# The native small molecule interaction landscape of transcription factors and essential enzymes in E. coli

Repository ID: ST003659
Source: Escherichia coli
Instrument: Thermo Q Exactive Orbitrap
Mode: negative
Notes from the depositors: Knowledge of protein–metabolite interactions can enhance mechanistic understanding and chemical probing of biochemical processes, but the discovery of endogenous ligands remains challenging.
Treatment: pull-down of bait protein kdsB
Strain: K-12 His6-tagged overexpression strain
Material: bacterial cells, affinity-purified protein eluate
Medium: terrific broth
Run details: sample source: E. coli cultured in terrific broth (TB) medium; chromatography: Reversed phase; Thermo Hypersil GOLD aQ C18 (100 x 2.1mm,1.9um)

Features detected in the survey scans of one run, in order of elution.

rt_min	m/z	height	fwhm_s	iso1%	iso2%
3.00	233.924	1.4e4	36	-	-
3.00	456.803	1.1e4	36	-	-
3.02	350.839	1.1e4	12	-	-
3.02	281.139	1.0e4	12	-	-
3.04	297.134	1.2e4	13	-	-
3.04	718.760	1.2e4	8	-	-
3.06	221.118	1.3e4	37	-	-
3.06	144.029	1.2e4	10	-	-
3.06	123.055	1.1e4	15	-	-
3.08	271.228	1.3e4	28	-	-
3.11	188.100	1.6e4	99	-	-
3.11	153.966	1.3e4	41	-	-
3.11	157.013	1.2e4	17	-	-
3.13	157.032	3.7e4	27	-	-
3.13	125.034	2.0e4	259	-	-
3.13	261.098	1.9e4	42	-	-
3.13	300.018	1.6e4	21	-	-
3.13	181.013	1.2e4	21	-	-
3.13	313.165	1.1e4	12	-	-
3.15	152.985	1.3e4	32	-	-
3.15	211.060	1.2e4	26	-	-
3.15	186.121	1.1e4	14	-	-
3.17	240.124	1.5e4	26	-	-
3.19	125.899	3.6e4	26	-	-
3.19	281.160	1.7e4	60	-	-
3.19	210.040	1.4e4	31	-	-
3.19	117.045	1.4e4	61	-	-
3.19	249.097	1.3e4	36	-	-
3.19	145.040	9.7e3	12	-	-
3.21	144.054	1.4e4	42	-	-
3.26	198.936	1.4e4	15	-	-
3.32	245.066	1.6e4	17	-	-
3.34	237.087	1.7e4	9	-	-
3.34	150.956	1.6e4	50	-	-
3.34	258.134	1.5e4	29	-	-
3.34	226.108	1.5e4	31	-	-
3.34	269.176	1.2e4	33	-	-
3.34	197.902	1.2e4	9	-	-
3.36	321.870	1.2e4	13	-	-
3.38	125.899	5.3e4	12	-	-
3.38	132.899	1.8e4	12	-	-
3.38	247.082	1.5e4	40	-	-
3.38	231.123	1.5e4	18	-	-
3.38	169.069	1.5e4	60	-	-
3.41	230.103	6.2e4	23	-	-
3.41	261.134	2.8e4	72	-	-
3.41	188.092	2.8e4	32	-	-
3.41	149.951	2.5e4	82	-	-
3.41	235.118	2.4e4	225	-	-
3.41	222.040	1.8e4	10	-	-
3.41	242.103	1.8e4	72	-	-
3.41	212.092	1.6e4	36	-	-
3.41	207.102	1.6e4	99	-	-
3.41	341.288	1.6e4	114	-	-
3.41	233.190	1.6e4	119	-	-
3.41	118.997	1.5e4	17	-	-
3.41	157.013	1.4e4	17	-	-
3.41	196.024	1.3e4	51	-	-
3.41	199.006	1.2e4	10	-	-
3.41	277.144	1.2e4	14	-	-
3.41	249.098	1.2e4	14	-	-
3.41	193.050	1.1e4	22	-	-
3.43	275.150	1.8e4	79	-	-
3.45	189.127	1.6e4	101	-	-
3.45	356.000	1.4e4	104	-	-
3.47	125.899	5.6e4	6	-	-
3.47	152.107	2.7e4	23	-	-
3.47	158.992	1.7e4	23	-	-
3.47	161.063	1.3e4	15	-	-
3.51	436.845	1.6e4	52	-	-
3.51	270.215	1.4e4	12	-	-
3.53	271.228	1.3e4	17	-	-
3.53	313.165	1.2e4	14	-	-
3.55	242.212	1.5e4	12	-	-
3.55	297.134	1.2e4	17	-	-
3.58	118.997	1.5e4	5	-	-
3.58	456.802	1.5e4	28	-	-
3.60	286.002	1.4e4	5	-	-
3.60	192.066	1.2e4	10	-	-
3.62	125.899	6.8e4	20	-	-
3.62	182.045	3.6e4	17	-	-
3.62	256.082	3.0e4	12	-	-
3.62	118.903	2.9e4	22	-	-
3.62	116.906	2.7e4	23	-	-
3.62	303.144	2.1e4	152	-	-
3.62	259.082	1.7e4	45	-	-
3.62	210.040	1.6e4	27	-	-
3.62	285.098	1.3e4	6	-	-
3.62	197.902	1.2e4	12	-	-
3.64	291.145	6.6e4	12	-	-
3.64	127.002	1.6e4	91	-	-
3.64	198.936	1.3e4	18	-	-
3.66	293.124	3.1e4	15	-	-
3.66	118.950	1.3e4	17	-	-
3.68	270.135	1.9e4	8	-	-
3.68	319.139	1.9e4	24	-	-
3.68	277.165	1.9e4	5	-	-
3.68	304.900	1.5e4	15	-	-
3.68	204.912	1.4e4	14	-	-
3.68	209.154	1.3e4	12	-	-
3.68	245.139	1.2e4	10	-	-
3.73	167.033	4.6e4	43	-	-
3.73	305.124	2.0e4	52	-	-
3.73	307.139	1.9e4	51	-	-
3.73	212.092	1.7e4	47	-	-
3.73	162.981	1.3e4	12	-	-
3.75	207.102	1.5e4	28	-	-
3.75	271.228	1.3e4	9	-	-
3.75	171.847	1.2e4	9	-	-
3.77	226.994	2.4e4	10	-	-
3.77	255.160	1.6e4	49	-	-
3.77	239.067	1.6e4	10	-	-
3.79	165.091	1.6e4	134	-	-
3.81	166.043	1.4e4	35	-	-
3.81	355.340	1.3e4	17	-	-
3.81	1381.970	1.3e4	6	-	-
3.83	148.039	1.3e4	9	-	-
3.83	194.081	1.3e4	19	-	-
3.85	334.150	3.3e4	9	-	-
3.85	250.144	1.3e4	29	-	-
3.85	186.084	1.3e4	15	-	-
3.85	285.098	1.3e4	9	-	-
3.87	335.171	1.4e5	12	16	-
3.87	171.011	2.1e4	15	-	-
3.87	151.042	2.1e4	9	-	-
3.87	456.803	1.7e4	81	-	-
3.87	204.087	1.4e4	85	-	-
3.87	224.092	1.3e4	9	-	-
3.87	363.166	1.3e4	13	-	-
3.90	144.044	2.3e4	75	-	-
3.90	150.063	1.7e4	191	-	-
3.90	231.123	1.2e4	14	-	-
3.92	176.935	2.0e4	99	-	-
3.92	137.096	1.8e4	140	-	-
3.92	180.988	1.6e4	129	-	-
3.92	110.035	1.1e4	8	-	-
3.94	221.118	1.4e4	13	-	-
3.96	351.166	3.1e4	26	-	-
3.96	211.170	1.2e4	15	-	-
3.98	225.185	1.8e4	252	-	-
3.98	167.107	1.5e4	13	-	-
3.98	1381.969	1.4e4	13	-	-
3.98	135.080	1.2e4	10	-	-
4.00	325.165	3.1e4	9	-	-
4.00	172.105	2.6e4	312	-	-
4.00	109.039	1.7e4	124	-	-
4.00	188.100	1.5e4	43	-	-
4.00	271.228	1.3e4	9	-	-
4.02	269.176	1.4e4	23	-	-
4.02	201.149	1.3e4	10	-	-
4.02	161.063	1.3e4	14	-	-
4.05	341.288	1.7e4	13	-	-
4.05	109.028	1.6e4	70	-	-
4.05	195.050	1.3e4	18	-	-
4.07	202.108	3.4e4	29	-	-
4.07	214.832	3.4e4	101	-	-
4.07	166.123	3.0e4	20	-	-
4.07	170.035	2.0e4	81	-	-
4.07	283.155	1.6e4	138	-	-
4.09	349.186	3.0e4	19	-	-
4.09	168.102	2.2e4	149	-	-
4.11	253.083	1.3e5	9	-	-
4.11	210.113	3.3e4	27	-	-
4.11	272.056	2.1e4	5	-	-
4.11	409.207	2.0e4	27	-	-
4.11	287.150	1.9e4	49	-	-
4.11	317.124	1.7e4	54	-	-
4.11	133.065	1.5e4	6	-	-
4.11	197.902	1.5e4	13	-	-
4.11	152.107	1.3e4	9	-	-
4.13	214.144	3.2e4	8	-	-
4.13	270.215	1.5e4	37	-	-
4.13	293.175	1.5e4	45	-	-
4.15	125.899	8.9e4	27	-	-
4.15	309.170	5.2e4	9	-	-
4.15	250.072	1.9e4	9	-	-
4.15	227.004	1.9e4	64	-	-
4.15	269.078	1.7e4	51	-	-
4.15	150.956	1.6e4	37	-	-
4.17	232.924	1.3e5	173	-	-
4.17	405.213	2.9e4	28	-	-
4.17	216.830	1.6e4	19	-	-
4.17	176.894	1.4e4	10	-	-
4.17	261.098	1.4e4	31	-	-
4.17	365.181	1.3e4	8	-	-
4.19	187.115	1.6e4	142	-	-
4.19	210.040	1.3e4	15	-	-
4.22	171.847	1.5e4	27	-	-
4.22	181.013	1.2e4	10	-	-
4.24	313.931	2.5e4	61	-	-
4.24	234.932	2.1e4	133	-	-
4.26	393.213	6.7e4	14	-	-
4.26	311.186	5.0e4	6	-	-
4.28	226.006	2.0e4	114	-	-
4.28	245.139	1.6e4	35	-	-
4.28	242.139	1.6e4	6	-	-
4.28	327.145	1.6e4	26	-	-
4.28	233.190	1.5e4	19	-	-
4.30	194.045	8.3e4	9	-	-
4.30	127.014	1.6e4	41	-	-
